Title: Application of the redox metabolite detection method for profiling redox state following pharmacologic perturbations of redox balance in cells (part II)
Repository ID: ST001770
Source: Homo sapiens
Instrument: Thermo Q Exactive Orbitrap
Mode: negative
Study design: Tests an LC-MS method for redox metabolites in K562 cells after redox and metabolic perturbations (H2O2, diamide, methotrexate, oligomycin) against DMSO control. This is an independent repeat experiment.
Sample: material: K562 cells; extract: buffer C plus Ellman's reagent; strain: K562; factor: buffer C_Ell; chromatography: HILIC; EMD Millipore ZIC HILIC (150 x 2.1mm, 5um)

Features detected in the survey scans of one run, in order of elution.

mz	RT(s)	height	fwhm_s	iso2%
91.022	311	9.3e5	45	-
115.077	311	5.6e5	142	-
73.030	311	5.4e5	62	-
316.040	311	4.9e5	16	-
122.001	311	3.9e5	23	-
158.998	311	3.3e5	21	-
351.012	311	2.5e5	6	-
395.046	311	1.7e5	4	-
279.233	311	1.6e5	6	-
261.990	311	1.6e5	9	-
594.980	311	1.6e5	17	-
277.019	312	7.0e5	31	-
290.013	312	2.6e5	13	-
363.017	313	4.8e5	11	-
247.011	313	4.8e5	22	-
762.970	313	2.7e5	23	-
220.007	313	2.1e5	4	-
277.944	313	1.2e5	6	-
274.006	314	4.3e5	20	-
428.933	314	1.1e5	9	-
187.023	315	4.8e5	32	-
84.331	315	4.6e5	30	-
834.906	315	4.3e5	23	-
80.965	315	3.8e5	32	-
231.012	315	3.7e5	17	-
171.103	315	3.4e5	151	-
395.171	315	2.8e5	12	-
112.987	315	2.1e5	9	-
606.054	315	1.4e5	26	-
496.887	315	1.3e5	11	-
343.968	315	1.2e5	6	-
235.171	315	1.2e5	11	-
326.188	315	1.1e5	15	-
135.945	317	4.9e5	60	-
275.029	317	3.5e5	9	-
282.252	317	2.6e5	16	-
366.003	317	2.2e5	10	-
288.918	317	1.4e5	6	-
278.021	317	1.2e5	6	-
689.189	317	9.9e4	13	-
232.986	317	9.2e4	6	-
238.128	317	8.7e4	9	-
250.145	317	7.9e4	9	-
321.000	317	7.7e4	9	-
130.082	319	5.0e5	6	-
274.998	319	3.4e5	13	-
820.576	319	3.2e5	47	-
84.444	319	2.1e5	17	-
169.099	319	2.0e5	13	-
123.015	319	1.9e5	9	-
229.978	319	1.7e5	9	-
378.971	319	1.4e5	9	-
459.328	319	1.3e5	6	-
272.999	319	1.3e5	11	-
135.987	319	1.3e5	9	-
74.025	319	1.2e5	9	-
422.230	319	9.8e4	11	-
586.994	321	4.7e5	41	-
362.970	321	4.4e5	9	-
625.952	321	3.8e5	19	-
131.084	321	3.3e5	13	-
87.045	321	2.7e5	41	-
80.780	321	2.5e5	23	-
80.779	321	2.1e5	26	-
297.048	321	1.6e5	17	-
336.021	321	1.6e5	11	-
269.249	321	1.4e5	13	-
395.178	321	1.2e5	11	-
382.965	321	1.1e5	11	-
394.760	321	1.1e5	9	-
306.967	321	9.7e4	11	-
225.034	322	2.4e5	20	-
675.173	322	9.9e4	9	-
780.953	323	9.9e5	26	25
802.934	323	2.6e5	19	-
263.023	323	2.0e5	9	-
289.029	323	1.7e5	6	-
371.067	323	8.6e4	6	-
462.919	325	7.1e5	28	-
147.030	326	4.6e5	15	-
555.022	326	4.1e5	17	-
293.176	326	4.1e5	58	-
593.978	326	2.9e5	27	-
492.897	326	1.2e5	6	-
340.204	326	9.2e4	4	-
100.986	328	3.3e5	77	-
748.981	328	2.5e5	19	-
342.599	328	1.8e5	4	-
257.089	328	1.6e5	13	-
258.079	328	1.2e5	9	-
567.004	328	1.2e5	17	-
394.874	328	8.6e4	6	-
311.995	328	8.5e4	9	-
278.022	328	6.6e4	4	-
298.990	329	1.7e5	9	-
384.976	330	8.2e5	31	-
245.030	330	2.7e5	7	-
463.922	330	2.2e5	9	-
235.171	330	1.7e5	9	-
380.987	330	1.0e5	15	-
294.180	330	9.8e4	11	-
249.150	330	8.6e4	6	-
297.243	330	8.3e4	6	-
289.029	331	1.2e5	11	-
89.016	332	7.5e5	11	-
199.171	332	5.1e5	184	-
89.032	332	4.8e5	21	-
89.039	332	2.3e5	15	-
297.153	332	2.3e5	17	-
333.019	332	2.3e5	36	-
256.237	332	2.2e5	14	-
566.110	332	1.3e5	15	-
337.013	332	8.6e4	6	-
188.046	334	8.4e5	28	-
89.002	334	8.3e5	15	-
89.033	334	5.2e5	13	-
263.041	334	2.5e5	25	-
179.056	334	2.3e5	17	-
583.016	334	2.3e5	15	-
139.989	334	2.1e5	9	-
137.941	334	2.1e5	21	-
598.082	334	2.1e5	12	-
551.042	334	1.9e5	9	-
288.918	334	1.8e5	9	-
264.161	334	1.5e5	6	-
367.007	334	1.4e5	6	-
275.972	334	1.1e5	6	-
582.019	334	1.1e5	6	-
228.205	334	9.4e4	6	-
620.066	334	8.5e4	9	-
567.113	334	8.2e4	6	-
244.974	334	8.1e4	6	-
311.169	336	6.0e5	67	-
88.909	336	1.7e5	15	-
336.020	336	1.5e5	9	-
168.013	336	1.5e5	30	-
290.014	336	9.1e4	4	-
300.113	336	8.5e4	9	-
336.328	336	7.6e4	6	-
598.975	337	1.8e5	17	-
342.097	338	3.3e5	16	-
118.005	338	2.7e5	74	-
362.970	338	1.1e5	6	-
588.091	338	8.9e4	4	-
394.878	338	8.8e4	6	-
220.147	338	8.1e4	6	-
256.029	338	7.9e4	11	-
394.761	338	7.0e4	9	-
89.002	341	8.3e5	11	-
89.033	341	6.0e5	9	-
169.098	341	2.2e5	48	-
233.155	341	1.9e5	179	-
585.981	341	1.3e5	18	-
238.128	341	1.3e5	22	-
123.015	341	1.0e5	9	-
432.921	341	9.7e4	6	-
373.961	341	8.9e4	4	-
289.102	341	8.7e4	6	-
230.982	341	7.5e4	11	-
697.096	341	7.0e4	6	-
249.150	341	6.0e4	6	-
321.002	341	5.9e4	6	-
71.014	343	7.6e5	32	-
89.047	343	6.7e5	15	-
89.015	343	6.4e5	9	-
813.927	343	2.1e5	13	-
834.906	343	2.1e5	15	-
157.087	343	1.7e5	13	-
264.161	343	1.7e5	9	-
232.974	343	9.6e4	6	-
352.972	343	8.5e4	6	-
395.173	343	7.0e4	9	-
237.125	345	7.8e5	51	-
89.035	345	4.2e5	21	-
339.201	345	3.1e5	62	-
456.940	345	3.1e5	19	-
298.990	345	3.0e5	6	-
424.968	345	2.2e5	15	-
129.056	345	1.8e5	48	-
223.009	345	1.5e5	6	-
205.160	345	1.2e5	9	-
379.016	345	1.1e5	13	-
522.912	345	1.1e5	6	-
235.040	345	9.3e4	6	-
492.896	345	9.2e4	4	-
222.012	345	8.3e4	4	-
371.066	345	8.3e4	6	-
395.015	345	7.6e4	6	-
378.971	345	7.4e4	6	-
220.147	345	7.1e4	6	-
238.109	345	6.2e4	6	-
288.985	345	5.9e4	4	-
561.988	345	5.8e4	4	-
277.975	345	5.7e4	6	-
596.065	345	5.7e4	6	-
584.978	346	5.2e5	18	-
421.228	346	4.7e5	24	-
247.063	347	2.2e5	14	-
418.943	347	1.4e5	13	-
115.021	347	1.4e5	15	-
458.903	347	1.4e5	25	-
107.036	347	1.3e5	39	-
265.148	347	1.2e5	11	-
167.058	347	1.1e5	11	-
295.885	347	1.1e5	6	-
95.980	347	1.0e5	9	-
686.209	347	9.9e4	21	-
342.599	347	9.5e4	6	-
248.974	347	9.4e4	9	-
246.067	347	8.8e4	6	-
113.024	347	8.6e4	11	-
450.924	347	7.7e4	6	-
628.038	347	7.6e4	36	-
245.112	347	7.5e4	6	-
334.096	347	7.4e4	22	-
242.176	347	6.7e4	9	-
267.074	347	6.6e4	4	-
130.093	349	3.9e5	11	-
235.122	349	3.5e5	50	-
130.092	349	2.7e5	13	-
131.085	349	2.7e5	15	-
146.046	349	2.5e5	32	-
130.094	349	2.5e5	9	-
492.874	349	1.3e5	9	-
427.941	349	1.3e5	20	-
250.145	349	1.0e5	20	-
185.155	349	9.1e4	37	-
284.268	349	8.2e4	14	-
309.102	349	7.5e4	12	-
319.598	349	7.4e4	6	-
270.976	349	7.1e4	6	-
243.124	349	7.0e4	9	-
235.171	349	6.4e4	18	-
229.083	349	6.1e4	9	-
330.131	349	5.7e4	9	-
289.038	351	4.1e5	31	-
130.083	351	3.5e5	9	-
178.072	351	2.2e5	13	-
94.005	351	1.8e5	24	-
294.994	351	1.2e5	23	-
480.073	351	1.2e5	14	-
151.040	351	1.1e5	24	-
288.930	351	1.0e5	30	-
337.013	351	8.8e4	6	-
490.953	351	7.8e4	11	-
261.062	351	7.4e4	13	-
349.059	351	7.1e4	9	-
457.943	351	6.8e4	9	-
165.077	353	6.3e5	13	-
116.072	353	4.0e5	13	-
263.095	353	2.0e5	11	-
115.040	353	1.8e5	41	-
103.999	353	1.0e5	30	-
187.098	353	1.0e5	26	-
289.102	353	1.0e5	7	-
288.041	353	9.6e4	17	-
428.933	353	9.5e4	18	-
196.979	353	9.3e4	24	-
221.105	353	8.4e4	18	-
242.982	353	6.9e4	5	-
227.005	353	5.6e4	9	-
99.009	356	2.2e5	15	-
148.994	356	1.1e5	17	-
105.046	356	1.1e5	28	-
365.091	356	1.0e5	9	-
112.987	356	8.5e4	9	-
166.023	356	7.7e4	28	-
179.989	356	7.2e4	32	-
223.029	356	7.1e4	22	-
163.062	356	7.0e4	13	-
262.098	356	5.9e4	9	-
534.026	356	5.9e4	11	-
116.929	358	3.1e5	52	-
205.160	358	1.1e5	26	-
122.025	358	9.7e4	30	-
606.960	358	9.2e4	41	-
89.034	358	7.7e4	13	-
213.186	358	7.6e4	19	-
821.579	358	7.0e4	13	-
159.067	358	6.2e4	22	-
222.982	358	6.1e4	5	-
78.986	360	3.1e5	30	-
225.065	360	2.9e5	17	-
185.112	360	1.1e5	32	-
170.997	360	1.1e5	17	-
415.010	360	8.0e4	19	-
135.045	360	6.8e4	22	-
145.051	360	6.3e4	22	-
277.145	360	6.3e4	12	-
340.204	360	5.7e4	17	-
143.108	362	8.3e5	140	-
228.994	362	9.7e4	15	-
628.943	362	7.4e4	26	-
144.030	362	6.9e4	30	-
856.890	362	6.6e4	17	-
96.970	362	6.5e4	15	-
265.057	362	5.6e4	19	-
226.997	363	2.7e5	19	-
287.008	363	8.7e4	20	-
643.022	363	7.0e4	18	-
322.060	363	5.7e4	13	-
157.124	364	7.5e5	214	-
129.092	364	2.0e5	162	-
90.971	364	1.1e5	28	-
340.071	364	9.1e4	12	-
194.991	364	6.8e4	22	-
850.172	364	5.6e4	11	-
429.153	365	1.0e5	17	-
111.009	366	6.1e5	17	-
89.022	366	2.4e5	9	-
354.108	366	1.9e5	14	-
100.041	366	7.3e4	19	-
290.945	366	7.2e4	15	-
401.058	366	6.8e4	13	-
188.037	366	6.6e4	11	-
235.040	366	6.4e4	27	-
193.024	366	5.9e4	26	-
250.034	366	5.8e4	18	-
214.120	369	4.7e5	20	-
154.058	369	2.9e5	17	-
347.027	369	2.7e5	16	-
128.030	369	1.5e5	11	-
143.072	369	1.1e5	28	-
116.051	369	9.1e4	15	-
608.976	369	8.9e4	23	-
355.053	369	7.5e4	18	-
288.061	369	6.6e4	12	-
264.013	369	5.7e4	7	-
112.988	371	3.2e5	24	-
567.973	371	1.4e5	17	-
280.044	371	8.8e4	16	-
177.041	371	8.1e4	30	-
212.003	371	6.6e4	11	-
114.020	371	6.1e4	24	-
233.031	373	6.6e5	28	-
324.034	373	1.3e5	16	-
183.987	373	9.5e4	15	-
86.000	373	8.5e4	24	-
191.039	373	5.8e4	9	-
135.971	375	3.2e5	199	-
253.032	375	1.7e5	20	-
256.020	375	1.3e5	19	-
272.026	375	8.1e4	15	-
213.997	375	6.0e4	11	-
185.082	375	5.9e4	20	-
152.036	375	5.6e4	22	-
342.097	376	5.0e5	14	-
685.205	376	5.0e5	16	-
525.119	376	6.7e4	30	-
146.966	377	4.5e5	11	-
270.102	377	1.3e5	30	-
411.128	377	8.9e4	10	-
342.045	377	6.6e4	12	-
289.102	377	6.3e4	12	-
213.013	379	7.8e5	15	-
333.092	379	4.3e5	13	-
255.019	379	4.3e5	17	-
501.925	379	1.2e5	13	-
273.076	379	1.1e5	11	-
301.042	379	1.1e5	16	-
234.995	379	7.9e4	11	-
396.088	379	6.7e4	10	-
686.209	381	1.6e5	19	11
121.051	382	4.8e5	17	-
181.072	382	2.8e5	11	-
364.038	382	2.0e5	8	-
268.044	382	9.0e4	19	-
471.951	382	8.8e4	3	-
221.155	382	7.0e4	12	-
581.111	382	6.3e4	6	-
409.110	383	1.1e5	8	-
128.074	384	6.6e5	11	-
319.079	384	6.2e5	6	-
127.998	384	5.5e5	6	-
424.069	384	3.4e5	4	-
430.086	384	3.4e5	6	-
537.998	384	2.8e5	8	-
283.086	384	2.0e5	5	-
163.025	384	1.7e5	32	-
584.978	384	1.4e5	11	-
309.102	384	1.3e5	9	-
352.214	384	1.3e5	10	-
328.049	384	1.1e5	6	-
598.062	384	1.1e5	11	-
689.025	384	8.5e4	3	-
516.002	384	8.5e4	6	-
349.126	384	8.0e4	3	-
227.961	385	9.3e5	8	-
442.969	385	3.4e5	6	-
339.124	385	2.8e5	9	-
379.016	385	9.6e4	9	-
295.034	385	6.5e4	8	-
147.030	386	1.0e6	35	-
111.009	386	7.8e5	24	-
555.004	386	7.7e5	7	19
774.959	386	6.2e5	11	-
452.097	386	5.9e5	9	-
229.959	386	5.7e5	6	-
782.950	386	5.2e5	11	-
378.989	386	4.8e5	5	-
